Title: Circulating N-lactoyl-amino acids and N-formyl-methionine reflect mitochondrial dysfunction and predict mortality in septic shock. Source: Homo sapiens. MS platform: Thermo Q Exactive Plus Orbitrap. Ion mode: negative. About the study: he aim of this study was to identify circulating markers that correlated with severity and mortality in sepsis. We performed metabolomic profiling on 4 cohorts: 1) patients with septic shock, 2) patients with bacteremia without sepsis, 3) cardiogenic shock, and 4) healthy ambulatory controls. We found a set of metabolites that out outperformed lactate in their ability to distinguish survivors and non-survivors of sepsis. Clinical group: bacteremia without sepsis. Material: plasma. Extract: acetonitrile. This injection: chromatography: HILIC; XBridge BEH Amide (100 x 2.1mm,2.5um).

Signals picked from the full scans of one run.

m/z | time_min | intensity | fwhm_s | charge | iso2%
294.102 | 4.78 | 6.8e4 | 7 | - | -
253.999 | 4.78 | 6.7e4 | 5 | - | -
253.083 | 4.78 | 6.7e4 | 6 | - | -
316.045 | 4.78 | 6.6e4 | 12 | - | -
276.055 | 4.78 | 6.1e4 | 5 | - | -
366.109 | 4.80 | 1.0e6 | 7 | - | -
258.075 | 4.80 | 8.5e5 | 6 | - | -
259.059 | 4.80 | 7.8e5 | 7 | - | -
317.114 | 4.80 | 5.8e5 | 6 | - | -
247.082 | 4.80 | 5.8e5 | 14 | 1 | -
368.109 | 4.80 | 5.1e5 | 7 | - | -
435.224 | 4.80 | 4.4e5 | 6 | - | -
410.148 | 4.80 | 3.7e5 | 6 | - | -
411.132 | 4.80 | 2.6e5 | 6 | - | -
222.098 | 4.80 | 2.5e5 | 7 | - | -
260.072 | 4.80 | 2.3e5 | 7 | - | -
287.077 | 4.80 | 1.9e5 | 6 | - | -
122.000 | 4.80 | 1.8e5 | 9 | - | -
244.094 | 4.80 | 1.7e5 | 6 | - | -
391.198 | 4.80 | 1.5e5 | 7 | - | -
319.080 | 4.80 | 1.5e5 | 5 | - | -
326.107 | 4.80 | 1.2e5 | 6 | - | -
223.082 | 4.80 | 1.2e5 | 6 | - | -
134.061 | 4.80 | 1.1e5 | 8 | - | -
154.062 | 4.80 | 1.1e5 | 9 | - | -
236.002 | 4.80 | 1.1e5 | 6 | - | -
373.125 | 4.80 | 9.5e4 | 6 | - | -
409.152 | 4.80 | 9.3e4 | 5 | - | -
286.078 | 4.80 | 7.9e4 | 5 | - | -
240.055 | 4.80 | 7.7e4 | 5 | - | -
544.148 | 4.80 | 7.4e4 | 7 | - | -
115.921 | 4.80 | 7.1e4 | 12 | - | -
285.094 | 4.80 | 6.9e4 | 6 | - | -
118.918 | 4.80 | 6.3e4 | 8 | - | -
82.954 | 4.82 | 7.8e5 | 15 | - | -
329.088 | 4.82 | 5.1e5 | 7 | - | -
531.109 | 4.82 | 3.6e5 | 7 | - | -
196.062 | 4.82 | 3.3e5 | 6 | - | -
261.056 | 4.82 | 3.0e5 | 7 | - | -
136.040 | 4.82 | 2.7e5 | 6 | - | -
122.025 | 4.82 | 2.0e5 | 12 | - | -
529.143 | 4.82 | 1.9e5 | 5 | - | -
236.060 | 4.82 | 1.8e5 | 5 | - | -
187.036 | 4.82 | 1.5e5 | 8 | - | -
379.069 | 4.82 | 1.3e5 | 10 | - | -
369.050 | 4.82 | 1.0e5 | 9 | - | -
353.072 | 4.82 | 9.7e4 | 6 | - | -
136.007 | 4.82 | 9.7e4 | 8 | - | -
351.111 | 4.82 | 9.2e4 | 13 | - | -
256.050 | 4.82 | 9.0e4 | 5 | - | -
541.266 | 4.82 | 8.1e4 | 6 | - | -
101.061 | 4.84 | 9.3e5 | 6 | - | -
463.136 | 4.84 | 8.9e5 | 6 | - | -
514.137 | 4.84 | 8.6e5 | 7 | 1 | -
509.127 | 4.84 | 7.2e5 | 5 | 1 | -
189.088 | 4.84 | 5.9e5 | 7 | - | -
191.020 | 4.84 | 5.8e5 | 10 | - | -
675.166 | 4.84 | 4.0e5 | 6 | - | -
513.141 | 4.84 | 2.7e5 | 6 | - | -
506.152 | 4.84 | 2.7e5 | 6 | - | -
84.951 | 4.84 | 2.6e5 | 14 | - | -
362.065 | 4.84 | 2.4e5 | 7 | - | -
116.066 | 4.84 | 2.1e5 | 7 | - | -
384.047 | 4.84 | 1.9e5 | 9 | - | -
152.996 | 4.84 | 1.7e5 | 8 | - | -
351.075 | 4.84 | 1.5e5 | 10 | - | -
389.182 | 4.84 | 1.4e5 | 10 | - | -
193.035 | 4.84 | 1.3e5 | 13 | - | -
200.969 | 4.84 | 1.3e5 | 6 | - | -
377.137 | 4.84 | 1.2e5 | 6 | - | -
474.125 | 4.84 | 1.1e5 | 7 | - | -
281.014 | 4.84 | 9.9e4 | 9 | - | -
112.937 | 4.84 | 9.0e4 | 5 | - | -
278.981 | 4.84 | 8.8e4 | 7 | - | -
237.044 | 4.84 | 8.6e4 | 9 | - | -
381.085 | 4.84 | 7.9e4 | 11 | - | -
536.162 | 4.84 | 7.3e4 | 5 | - | -
443.168 | 4.84 | 6.9e4 | 6 | - | -
231.064 | 4.84 | 6.6e4 | 9 | - | -
115.040 | 4.85 | 9.2e5 | 11 | 1 | -
150.055 | 4.85 | 4.9e5 | 7 | - | -
178.044 | 4.85 | 4.1e5 | 9 | - | -
471.126 | 4.85 | 3.6e5 | 6 | - | -
348.070 | 4.85 | 3.6e5 | 6 | - | -
504.136 | 4.85 | 2.8e5 | 6 | - | -
389.084 | 4.85 | 2.2e5 | 7 | - | -
134.028 | 4.85 | 2.0e5 | 7 | - | -
426.014 | 4.85 | 1.9e5 | 5 | - | -
178.037 | 4.85 | 1.6e5 | 7 | - | -
482.111 | 4.85 | 1.6e5 | 5 | - | -
146.025 | 4.85 | 1.4e5 | 66 | - | -
145.062 | 4.85 | 1.3e5 | 7 | - | -
305.105 | 4.85 | 1.2e5 | 7 | - | -
350.109 | 4.85 | 9.9e4 | 6 | - | -
200.986 | 4.85 | 9.2e4 | 14 | - | -
473.085 | 4.87 | 7.5e5 | 5 | - | -
218.103 | 4.87 | 4.8e5 | 8 | - | -
198.075 | 4.87 | 2.9e5 | 8 | - | -
204.088 | 4.87 | 2.8e5 | 20 | - | -
117.069 | 4.87 | 2.0e5 | 7 | - | -
84.046 | 4.87 | 1.6e5 | 8 | - | -
296.135 | 4.87 | 1.5e5 | 7 | - | -
508.168 | 4.87 | 1.3e5 | 5 | - | -
220.065 | 4.87 | 1.3e5 | 7 | - | -
307.047 | 4.87 | 1.2e5 | 5 | - | -
455.132 | 4.87 | 1.1e5 | 5 | - | -
380.071 | 4.87 | 1.0e5 | 8 | - | -
134.895 | 4.89 | 1.3e6 | 7 | - | -
136.892 | 4.89 | 4.3e5 | 7 | - | -
206.961 | 4.89 | 4.3e5 | 6 | - | -
277.074 | 4.89 | 3.7e5 | 7 | - | -
381.067 | 4.89 | 3.4e5 | 7 | - | -
326.109 | 4.89 | 2.7e5 | 14 | - | -
98.949 | 4.89 | 2.5e5 | 15 | - | -
383.082 | 4.89 | 2.2e5 | 6 | - | -
104.036 | 4.89 | 1.7e5 | 6 | - | -
215.104 | 4.89 | 1.2e5 | 7 | - | -
226.083 | 4.89 | 1.2e5 | 5 | - | -
291.109 | 4.89 | 1.1e5 | 6 | - | -
124.991 | 4.89 | 1.0e5 | 15 | - | -
192.030 | 4.89 | 1.0e5 | 15 | - | -
109.041 | 4.89 | 9.9e4 | 51 | - | -
100.946 | 4.89 | 7.6e4 | 18 | - | -
197.013 | 4.89 | 7.5e4 | 5 | - | -
279.060 | 4.89 | 6.7e4 | 5 | - | -
345.097 | 4.89 | 6.4e4 | 5 | - | -
174.077 | 4.91 | 9.8e5 | 7 | 1 | -
79.957 | 4.91 | 7.0e5 | 7 | - | -
116.074 | 4.91 | 5.4e5 | 8 | - | -
74.025 | 4.91 | 4.8e5 | 12 | - | -
275.032 | 4.91 | 4.2e5 | 6 | - | -
227.961 | 4.91 | 3.7e5 | 7 | - | -
334.119 | 4.91 | 3.5e5 | 7 | - | -
125.007 | 4.91 | 2.9e5 | 6 | - | -
289.057 | 4.91 | 2.8e5 | 8 | - | -
281.068 | 4.91 | 2.6e5 | 7 | - | -
257.078 | 4.91 | 2.4e5 | 6 | - | -
328.125 | 4.91 | 2.4e5 | 6 | - | -
129.032 | 4.91 | 2.4e5 | 6 | - | -
273.000 | 4.91 | 2.3e5 | 6 | - | -
210.038 | 4.91 | 2.2e5 | 8 | - | -
329.029 | 4.91 | 2.2e5 | 7 | - | -
418.001 | 4.91 | 2.1e5 | 5 | - | -
116.113 | 4.91 | 1.8e5 | 8 | - | -
336.099 | 4.91 | 1.7e5 | 7 | - | -
286.978 | 4.91 | 1.7e5 | 5 | - | -
176.002 | 4.91 | 1.6e5 | 6 | - | -
150.017 | 4.91 | 1.6e5 | 7 | - | -
135.895 | 4.91 | 1.5e5 | 15 | - | -
185.994 | 4.91 | 1.4e5 | 7 | - | -
357.083 | 4.91 | 1.3e5 | 12 | - | -
334.095 | 4.91 | 1.2e5 | 13 | - | -
251.018 | 4.91 | 1.1e5 | 5 | - | -
409.116 | 4.91 | 1.0e5 | 12 | - | -
119.976 | 4.91 | 9.3e4 | 5 | - | -
110.061 | 4.91 | 8.5e4 | 7 | - | -
175.018 | 4.91 | 6.2e4 | 5 | - | -
83.025 | 4.93 | 1.1e6 | 59 | - | -
181.966 | 4.93 | 4.7e5 | 8 | - | -
337.095 | 4.93 | 4.6e5 | 8 | - | -
97.041 | 4.93 | 4.3e5 | 86 | - | -
189.041 | 4.93 | 3.6e5 | 8 | - | -
183.963 | 4.93 | 1.3e5 | 9 | - | -
156.053 | 4.93 | 1.1e5 | 18 | - | -
399.131 | 4.93 | 1.0e5 | 7 | - | -
164.000 | 4.93 | 9.0e4 | 6 | - | -
455.119 | 4.93 | 6.6e4 | 5 | - | -
357.112 | 4.95 | 7.5e5 | 7 | 1 | -
359.127 | 4.95 | 6.1e5 | 6 | - | -
185.057 | 4.95 | 5.2e5 | 14 | - | -
433.208 | 4.95 | 4.5e5 | 7 | 1 | -
405.101 | 4.95 | 3.2e5 | 5 | - | -
338.110 | 4.95 | 2.2e5 | 8 | - | -
356.114 | 4.95 | 2.1e5 | 5 | - | -
371.137 | 4.95 | 1.4e5 | 6 | - | -
255.088 | 4.95 | 1.4e5 | 9 | - | -
223.098 | 4.95 | 1.2e5 | 7 | - | -
267.124 | 4.95 | 6.8e4 | 7 | - | -
293.069 | 4.97 | 1.1e6 | 6 | - | -
301.057 | 4.97 | 7.1e5 | 9 | - | -
567.318 | 4.97 | 6.5e5 | 9 | 1 | -
292.140 | 4.97 | 4.3e5 | 12 | - | -
295.084 | 4.97 | 2.8e5 | 6 | - | -
292.073 | 4.97 | 2.7e5 | 5 | - | -
206.010 | 4.97 | 2.5e5 | 9 | - | -
179.038 | 4.97 | 1.9e5 | 26 | - | -
379.136 | 4.97 | 1.7e5 | 4 | - | -
192.034 | 4.97 | 1.2e5 | 7 | - | -
299.089 | 4.99 | 2.8e5 | 5 | - | -
212.056 | 4.99 | 2.8e5 | 7 | - | -
123.056 | 4.99 | 2.4e5 | 12 | - | -
158.119 | 4.99 | 2.0e5 | 5 | - | -
226.072 | 4.99 | 1.2e5 | 6 | - | -
349.125 | 5.01 | 1.2e6 | 8 | 1 | -
247.094 | 5.01 | 5.6e5 | 8 | - | -
117.019 | 5.01 | 4.9e5 | 10 | - | -
201.113 | 5.01 | 4.6e5 | 9 | - | -
355.146 | 5.01 | 4.4e5 | 7 | - | -
287.162 | 5.01 | 3.4e5 | 5 | - | -
116.973 | 5.01 | 3.2e5 | 9 | - | -
